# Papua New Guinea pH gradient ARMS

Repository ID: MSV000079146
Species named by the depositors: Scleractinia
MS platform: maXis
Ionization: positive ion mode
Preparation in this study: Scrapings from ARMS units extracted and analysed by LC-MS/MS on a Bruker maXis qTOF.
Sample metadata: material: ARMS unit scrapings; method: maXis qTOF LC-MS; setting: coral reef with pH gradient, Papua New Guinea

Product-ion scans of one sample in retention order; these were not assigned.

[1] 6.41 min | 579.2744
562.369 8
545.298 9
481.297 8
405.180 9
395.280 12
380.316 9
379.303 8
366.174 9
354.267 18
353.328 11
353.265 100
341.051 12
335.272 9
335.178 8
318.179 9
250.007 14
241.176 8
230.990 10
223.086 11
187.147 8
176.994 10
146.971 13

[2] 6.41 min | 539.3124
537.200 76
487.244 60
412.266 59
395.678 56
386.477 55
375.183 52
295.187 56
294.190 100
278.142 57
203.180 78
189.167 54
181.154 56
175.151 85
171.120 54
171.077 59
143.079 57
125.097 61
119.086 82
105.065 54
104.105 62
97.101 65
93.069 60

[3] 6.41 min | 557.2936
555.376 33
555.273 95
341.158 31
337.162 80
323.148 43
313.275 100
312.282 36
290.141 34
257.246 44
252.207 32
241.100 57
239.240 77
221.231 32
220.935 42
204.920 31
151.108 34
142.938 45
125.135 29
123.121 40
104.111 31
97.101 35
95.086 42

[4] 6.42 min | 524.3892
524.396 100
522.372 20
504.339 6
481.423 7
477.271 7
467.293 6
419.983 7
386.238 7
341.162 7
296.286 9
260.976 7
219.133 9
212.090 6
203.098 7
184.070 20
173.137 8
166.061 7
164.920 8
125.002 8
119.084 7
104.105 14
93.071 7

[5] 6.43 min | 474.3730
474.378 100
456.373 9
455.251 3
387.144 4
371.885 4
361.902 3
360.260 3
322.063 4
313.274 5
292.917 3
283.132 4
277.163 4
267.247 4
236.149 16
215.147 3
194.936 3
177.079 3
144.100 5
135.118 7
130.062 4
118.054 4
100.113 3

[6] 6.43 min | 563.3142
563.319 100
548.317 4
524.243 4
447.093 5
426.168 4
410.896 4
393.302 5
390.300 4
356.053 4
345.246 4
323.973 4
307.925 6
290.154 5
288.923 5
260.080 5
244.142 5
230.899 5
220.944 5
204.937 5
201.123 4
158.963 5
104.107 5

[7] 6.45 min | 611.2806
611.287 100
568.303 5
568.286 4
567.296 25
566.319 3
565.290 12
559.319 3
553.273 4
552.267 3
539.260 9
538.257 9
536.281 3
524.279 3
515.245 4
479.259 3
466.260 3
465.228 4
454.212 4
295.101 4
239.156 3
226.946 4
200.982 3

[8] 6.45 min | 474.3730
474.378 65
471.323 9
456.382 14
432.295 9
369.306 9
347.209 8
332.886 12
326.914 8
323.129 10
313.277 10
280.157 8
248.873 9
238.903 8
237.154 15
236.148 100
226.949 8
213.102 11
191.143 8
171.089 11
154.090 11
135.078 8
109.099 8

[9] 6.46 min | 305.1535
305.156 100
295.057 8
258.117 11
253.132 17
251.123 11
250.049 9
244.124 9
237.111 25
236.935 10
233.125 9
228.980 8
224.130 10
210.965 8
207.114 12
205.099 8
182.106 8
167.042 16
158.036 17
145.018 10
124.997 8
123.113 8
109.098 9

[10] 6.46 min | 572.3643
572.369 22
554.367 12
550.159 8
517.144 8
503.173 10
501.135 10
468.323 10
467.316 12
389.309 9
374.866 9
367.271 9
351.304 9
281.154 10
258.111 14
243.941 9
242.944 12
185.079 9
184.073 100
173.079 11
165.019 8
105.116 9
104.106 29

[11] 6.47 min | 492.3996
475.398 15
475.129 10
474.474 9
474.393 100
474.150 10
474.126 12
456.381 18
446.140 29
419.190 9
404.357 13
308.263 17
303.156 10
297.098 9
277.080 9
247.165 10
219.020 9
196.168 16
183.047 10
176.989 9
169.075 11
165.093 9
111.112 12

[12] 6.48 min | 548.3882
544.365 20
530.377 44
507.237 17
505.186 21
503.278 22
458.290 24
414.836 20
373.916 25
338.118 18
284.878 18
253.175 20
237.152 40
236.177 26
236.149 100
204.121 23
196.128 17
184.073 23
165.094 18
144.103 45
121.105 21
119.088 21
100.113 18

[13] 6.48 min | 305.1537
305.158 100
303.139 10
276.207 10
253.131 9
252.128 10
251.121 10
246.122 10
244.115 9
240.102 9
238.117 9
237.119 19
236.125 12
234.105 10
220.937 10
218.994 11
178.079 9
163.148 11
162.095 9
161.131 10
135.157 9
133.101 14
131.079 8

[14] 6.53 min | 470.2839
470.287 100
443.289 12
442.284 7
424.294 6
422.822 6
401.215 5
399.300 5
394.850 5
372.903 6
344.884 5
323.870 6
291.172 5
279.188 6
231.051 8
225.154 5
222.153 7
215.069 10
214.103 7
200.953 5
188.909 6
187.089 6
135.009 5

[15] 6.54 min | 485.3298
485.332 61
437.196 13
387.310 13
374.271 16
373.252 32
373.126 13
372.250 100
372.204 17
321.821 13
321.196 14
314.274 20
313.275 59
247.099 18
247.056 16
239.231 25
236.146 15
211.088 13
208.939 15
166.120 14
158.108 15
150.055 15
108.089 13

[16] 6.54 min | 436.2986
374.388 8
373.207 10
369.146 9
345.268 8
344.257 9
338.259 11
326.874 9
308.225 9
250.890 9
191.137 10
168.060 12
167.126 26
166.120 100
161.133 10
155.008 10
149.113 25
149.093 19
148.111 56
141.079 10
131.086 10
128.048 11
95.084 9

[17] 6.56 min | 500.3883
500.391 100
497.373 4
482.388 5
471.266 4
458.210 4
437.233 5
411.297 3
389.244 5
388.244 11
379.314 4
369.226 4
365.301 4
337.103 4
325.274 3
325.063 4
298.894 4
285.713 4
236.151 9
210.903 3
144.099 3
129.052 4
100.109 4

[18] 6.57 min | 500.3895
500.394 100
497.281 7
480.799 7
460.230 7
458.233 14
419.180 8
411.297 14
410.284 8
391.213 9
388.244 21
379.152 12
365.139 7
267.056 7
221.111 7
189.014 7
172.125 8
167.112 10
158.960 7
149.094 7
112.991 8
104.107 7
98.981 7

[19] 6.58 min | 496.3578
496.362 35
494.410 12
494.369 13
493.325 12
453.241 12
438.291 14
438.246 13
410.296 31
409.293 100
405.348 14
395.282 12
393.292 36
291.142 13
288.932 12
260.061 15
231.057 13
211.163 13
200.948 13
185.073 12
184.072 31
134.981 13
104.108 47

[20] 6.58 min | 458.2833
458.280 20
400.272 15
400.200 18
399.265 25
398.266 100
395.243 13
382.313 13
332.175 14
324.203 20
304.318 16
293.115 23
245.179 16
194.964 14
192.952 18
190.159 13
183.064 15
176.947 27
175.088 19
135.121 17
109.099 19
107.088 18
91.058 24

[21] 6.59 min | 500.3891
500.394 100
483.387 17
476.241 13
466.330 11
447.216 13
419.242 11
411.293 12
383.049 12
353.184 12
327.299 11
325.272 13
311.217 11
273.054 12
248.943 17
237.155 13
236.147 86
207.140 14
205.194 13
201.056 11
185.119 11
161.096 15
149.099 12

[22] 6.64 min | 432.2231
432.229 100
430.327 7
429.318 11
396.251 9
350.224 9
339.191 7
321.233 6
316.676 7
305.239 7
291.155 7
289.159 7
263.009 7
249.069 6
204.061 7
203.005 6
201.129 7
190.981 7
173.098 6
168.936 8
157.097 7
147.075 11
138.088 6

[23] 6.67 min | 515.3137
515.319 100
499.379 8
473.271 10
459.280 17
457.277 9
452.912 8
430.660 8
429.162 9
423.227 8
393.173 8
372.156 11
357.178 12
341.313 11
340.288 10
330.922 10
309.010 8
262.880 10
192.933 8
186.054 8
177.994 11
145.102 8
128.022 9

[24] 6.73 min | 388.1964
388.201 100
386.296 7
386.191 9
382.936 12
373.196 7
343.850 10
337.159 11
326.335 12
325.326 11
324.326 9
319.928 7
276.114 11
269.066 5
253.073 10
243.090 6
225.031 12
220.874 11
211.997 11
199.135 11
190.099 8
139.147 13

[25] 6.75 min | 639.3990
639.403 100
549.364 43
461.221 18
412.306 18
404.848 18
403.279 16
392.876 17
377.255 16
353.247 16
351.230 19
337.108 18
290.195 18
283.213 19
199.147 21
199.107 17
195.112 25
171.122 37
169.102 16
157.102 17
132.093 18
121.103 19
121.064 16

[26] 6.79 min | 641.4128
641.419 26
639.404 100
562.409 18
559.187 17
550.373 18
549.347 25
508.334 17
506.362 19
374.274 17
363.225 17
358.156 19
348.241 18
336.129 16
299.239 17
277.210 17
263.165 17
221.125 17
213.158 18
189.126 16
157.099 18
152.074 16
145.103 17

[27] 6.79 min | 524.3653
522.376 8
491.854 9
463.330 8
435.312 14
390.332 9
388.238 17
349.174 9
341.307 9
323.240 8
290.904 9
278.135 8
274.915 11
267.277 11
258.112 8
194.998 8
188.951 8
186.078 10
185.076 8
184.072 100
150.014 9
113.095 11
104.107 71

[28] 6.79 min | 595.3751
595.383 100
593.436 9
592.742 8
564.385 10
542.364 9
493.241 8
446.820 8
401.834 8
391.177 9
371.176 8
357.892 10
340.805 9
335.221 8
321.196 10
304.915 8
303.114 8
263.151 9
252.956 8
210.077 9
195.023 10
142.938 8
107.965 10

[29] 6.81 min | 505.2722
505.272 18
502.316 14
488.408 13
446.253 24
445.260 53
444.307 13
404.358 13
389.443 13
386.232 41
385.287 22
385.234 100
373.164 13
325.217 20
310.907 14
303.235 17
236.914 13
236.115 13
181.132 14
169.093 16
161.136 13
149.130 14
147.118 13

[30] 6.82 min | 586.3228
586.326 100
569.355 25
569.323 40
568.320 59
380.350 20
378.253 19
345.202 19
304.981 22
301.137 24
234.150 25
225.082 21
224.089 20
210.086 20
208.090 31
187.109 20
184.071 38
158.963 24
135.113 19
132.079 20
120.004 19
113.091 19
104.106 20
